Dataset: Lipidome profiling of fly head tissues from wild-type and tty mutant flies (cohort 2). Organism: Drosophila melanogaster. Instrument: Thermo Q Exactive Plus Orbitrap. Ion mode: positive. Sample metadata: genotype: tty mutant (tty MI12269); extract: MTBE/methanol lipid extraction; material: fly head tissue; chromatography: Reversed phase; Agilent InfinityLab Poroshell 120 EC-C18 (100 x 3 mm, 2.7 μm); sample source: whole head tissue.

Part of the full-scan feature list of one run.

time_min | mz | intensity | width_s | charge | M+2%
15.87 | 818.722 | 2.1e8 | 11 | 1 | -
15.87 | 781.710 | 1.9e7 | 10 | - | -
15.87 | 888.800 | 1.5e7 | 11 | - | -
15.87 | 821.730 | 6.8e6 | 10 | - | -
15.87 | 831.725 | 2.8e6 | 13 | - | -
15.89 | 902.815 | 1.3e7 | 11 | 1 | -
15.89 | 823.677 | 4.6e6 | 10 | - | -
15.90 | 889.803 | 9.5e6 | 10 | - | -
15.90 | 782.713 | 6.0e6 | 10 | - | -
15.92 | 844.737 | 8.3e7 | 8 | 1 | -
15.92 | 806.722 | 4.8e7 | 9 | 1 | -
15.92 | 780.707 | 3.6e7 | 10 | - | -
15.92 | 914.816 | 4.6e6 | 8 | 1 | -
15.92 | 928.831 | 4.0e6 | 8 | 1 | -
15.92 | 824.680 | 2.7e6 | 10 | - | -
15.92 | 849.692 | 1.8e6 | 7 | 1 | 30
15.92 | 809.730 | 1.5e6 | 8 | - | -
15.95 | 768.707 | 3.2e7 | 8 | 1 | 14
15.95 | 833.740 | 9.4e6 | 11 | - | -
15.95 | 871.756 | 5.9e6 | 8 | - | -
15.96 | 839.787 | 3.5e6 | 8 | 1 | -
15.96 | 853.804 | 3.2e6 | 9 | 1 | 8
15.98 | 832.737 | 1.6e7 | 11 | - | -
15.98 | 870.753 | 9.9e6 | 8 | - | -
15.98 | 881.825 | 1.5e6 | 11 | - | -
15.98 | 799.677 | 5.7e6 | 10 | 1 | 17
16.00 | 794.722 | 3.0e8 | 11 | 1 | 16
16.00 | 864.800 | 3.6e7 | 11 | 1 | 19
16.00 | 878.815 | 3.3e7 | 13 | 1 | 19
16.04 | 549.487 | 2.5e6 | 13 | - | -
16.06 | 820.738 | 3.5e8 | 14 | - | -
16.06 | 824.748 | 1.7e6 | 12 | 1 | -
16.09 | 821.741 | 2.0e8 | 14 | - | -
16.09 | 890.815 | 3.3e7 | 15 | 1 | -
16.09 | 904.831 | 3.0e7 | 15 | - | -
16.09 | 825.692 | 5.9e6 | 16 | - | -
16.09 | 859.756 | 2.0e6 | 16 | - | -
16.09 | 893.827 | 1.4e6 | 6 | - | -
16.11 | 905.834 | 2.0e7 | 15 | - | -
16.12 | 858.752 | 2.9e6 | 18 | - | -
16.15 | 826.696 | 3.5e6 | 16 | - | -
16.15 | 782.723 | 2.3e6 | 13 | - | -
16.17 | 846.753 | 2.0e8 | 11 | 1 | -
16.17 | 808.738 | 3.4e7 | 11 | 1 | 16
16.17 | 916.831 | 1.5e7 | 11 | 1 | -
16.17 | 930.847 | 1.3e7 | 11 | 1 | -
16.21 | 851.708 | 3.8e6 | 11 | 1 | -
16.21 | 956.862 | 2.4e6 | 10 | 1 | -
16.23 | 872.768 | 4.9e7 | 9 | 1 | -
16.23 | 834.753 | 4.1e7 | 9 | 1 | -
16.23 | 837.762 | 1.4e6 | 7 | 1 | -
16.23 | 898.784 | 3.3e6 | 8 | 1 | 20
16.23 | 942.847 | 2.8e6 | 9 | 1 | -
16.25 | 860.768 | 1.1e7 | 10 | 1 | -
16.25 | 797.742 | 5.9e6 | 9 | 1 | 7
16.26 | 829.797 | 4.5e6 | 8 | - | -
16.29 | 822.753 | 2.5e8 | 12 | 1 | 16
16.29 | 892.831 | 3.3e7 | 12 | 1 | 19
16.29 | 906.847 | 2.9e7 | 13 | 1 | 22
16.29 | 827.709 | 5.3e6 | 11 | 1 | 16
16.29 | 830.800 | 2.4e6 | 9 | - | -
16.41 | 848.769 | 3.1e8 | 15 | 1 | -
16.41 | 918.847 | 3.1e7 | 15 | 1 | -
16.41 | 932.862 | 2.9e7 | 15 | 1 | -
16.41 | 852.780 | 2.0e6 | 12 | - | -
16.49 | 853.724 | 5.9e6 | 17 | 1 | -
16.49 | 874.784 | 1.1e8 | 12 | 1 | -
16.49 | 836.769 | 3.0e7 | 11 | 1 | 18
16.49 | 944.862 | 8.5e6 | 11 | 1 | -
16.49 | 958.878 | 7.2e6 | 12 | 1 | -
16.49 | 886.784 | 1.6e6 | 11 | 1 | -
16.52 | 862.784 | 2.9e7 | 9 | 1 | -
16.52 | 900.800 | 1.1e7 | 9 | 1 | -
16.52 | 879.739 | 3.0e6 | 9 | 1 | 21
16.55 | 888.800 | 4.1e6 | 18 | 1 | -
16.55 | 367.335 | 2.6e6 | 8 | 1 | -
16.57 | 825.773 | 4.0e6 | 9 | 1 | 5
16.61 | 853.794 | 6.5e6 | 13 | 1 | 3
16.61 | 855.740 | 5.2e6 | 14 | - | -
16.64 | 850.785 | 1.8e8 | 13 | 1 | 19
16.64 | 920.862 | 2.0e7 | 12 | 1 | 22
16.64 | 934.878 | 1.7e7 | 12 | 1 | 22
16.64 | 856.743 | 3.2e6 | 14 | - | -
16.64 | 577.518 | 1.6e6 | 13 | - | -
16.68 | 877.803 | 1.3e8 | 12 | - | -
16.68 | 961.897 | 1.1e7 | 11 | - | -
16.68 | 948.885 | 4.3e6 | 13 | - | -
16.71 | 876.800 | 2.0e8 | 12 | - | -
16.71 | 878.806 | 4.2e7 | 12 | 1 | 4
16.71 | 946.878 | 1.8e7 | 12 | 1 | -
16.71 | 960.894 | 1.5e7 | 11 | - | -
16.71 | 962.900 | 3.8e6 | 11 | 1 | 6
16.75 | 881.755 | 7.0e6 | 16 | 1 | -
16.76 | 864.800 | 1.7e7 | 13 | 1 | 20
16.76 | 902.815 | 1.2e7 | 12 | 1 | -
16.82 | 890.815 | 8.9e6 | 12 | 1 | -
16.87 | 834.790 | 1.5e6 | 12 | 1 | -
16.91 | 671.573 | 2.4e6 | 10 | 1 | -
16.91 | 650.595 | 1.5e6 | 10 | - | -
16.94 | 666.618 | 5.6e6 | 10 | 1 | 13
16.95 | 367.336 | 2.7e7 | 11 | 1 | -
16.95 | 649.591 | 2.8e6 | 10 | - | -
16.95 | 860.806 | 1.7e6 | 12 | - | -
16.96 | 448.326 | 5.0e6 | 180 | - | -
16.96 | 881.825 | 1.5e6 | 11 | - | -
16.99 | 379.335 | 5.0e7 | 12 | 1 | 4
16.99 | 878.815 | 3.6e7 | 12 | 1 | 19
16.99 | 678.618 | 1.8e7 | 11 | 1 | 11
16.99 | 661.591 | 2.9e6 | 12 | 1 | -
16.99 | 883.771 | 2.7e6 | 13 | 1 | -
16.99 | 949.898 | 2.0e6 | 11 | 1 | -
16.99 | 962.910 | 2.0e6 | 11 | 1 | 25
17.02 | 683.573 | 3.2e6 | 12 | 1 | -
17.05 | 904.831 | 1.1e7 | 12 | 1 | 22
17.08 | 930.847 | 2.1e6 | 13 | 1 | -
17.11 | 892.832 | 3.8e6 | 12 | - | -
17.13 | 893.835 | 2.4e6 | 13 | 1 | -
17.14 | 381.351 | 2.5e7 | 14 | 1 | -
17.19 | 663.607 | 3.4e6 | 12 | 1 | -
17.19 | 685.588 | 3.2e6 | 11 | 1 | 13
17.25 | 862.821 | 2.1e6 | 11 | 1 | 18
17.25 | 397.382 | 1.5e6 | 12 | 1 | -
17.28 | 680.633 | 9.3e6 | 21 | 1 | 12
17.31 | 675.677 | 2.7e7 | 11 | 1 | 13
17.31 | 674.671 | 1.8e6 | 12 | - | -
17.34 | 369.351 | 8.2e7 | 12 | 1 | 4
17.34 | 906.847 | 5.7e6 | 11 | 1 | 23
17.34 | 395.367 | 5.2e6 | 12 | 1 | -
17.34 | 694.649 | 2.5e6 | 12 | 1 | 13
17.37 | 933.866 | 2.9e6 | 12 | - | -
17.40 | 932.863 | 4.7e6 | 12 | - | -
17.43 | 958.879 | 2.0e6 | 12 | 1 | -
17.55 | 383.367 | 8.1e6 | 10 | 1 | 4
17.55 | 682.649 | 2.6e6 | 10 | 1 | 13
17.55 | 687.604 | 1.7e6 | 9 | 1 | 13
17.69 | 397.383 | 1.2e7 | 10 | 1 | 5
17.69 | 701.620 | 2.4e6 | 12 | 1 | 13
17.70 | 696.665 | 4.3e6 | 11 | 1 | -
17.79 | 960.895 | 2.2e6 | 12 | 1 | 27
19.24 | 345.124 | 1.7e6 | 269 | - | -
22.13 | 383.204 | 1.6e6 | 297 | - | -
22.27 | 329.007 | 2.3e6 | 13 | 1 | 15
22.29 | 426.987 | 1.9e6 | 11 | 1 | 3
22.37 | 404.992 | 2.4e6 | 35 | 1 | -
22.49 | 322.989 | 4.3e6 | 37 | - | -
22.51 | 480.979 | 2.3e6 | 29 | 1 | 15
22.52 | 361.101 | 2.0e6 | 26 | 1 | 14
22.56 | 377.079 | 1.5e6 | 26 | 1 | -
22.56 | 301.044 | 4.6e6 | 31 | - | -
22.56 | 572.942 | 1.9e6 | 30 | - | -
22.56 | 398.975 | 1.9e6 | 25 | 1 | -
22.56 | 319.054 | 1.7e6 | 33 | 1 | -
22.58 | 654.945 | 1.5e6 | 35 | 1 | 5
22.59 | 338.967 | 1.4e7 | 48 | 1 | 2
22.59 | 317.021 | 8.2e6 | 32 | 1 | -
22.59 | 414.953 | 5.2e6 | 29 | - | -
22.59 | 496.956 | 4.8e6 | 39 | - | -
22.59 | 335.032 | 1.8e6 | 30 | - | -
22.59 | 475.011 | 1.6e6 | 26 | 1 | -
22.63 | 316.985 | 2.3e6 | 42 | - | -
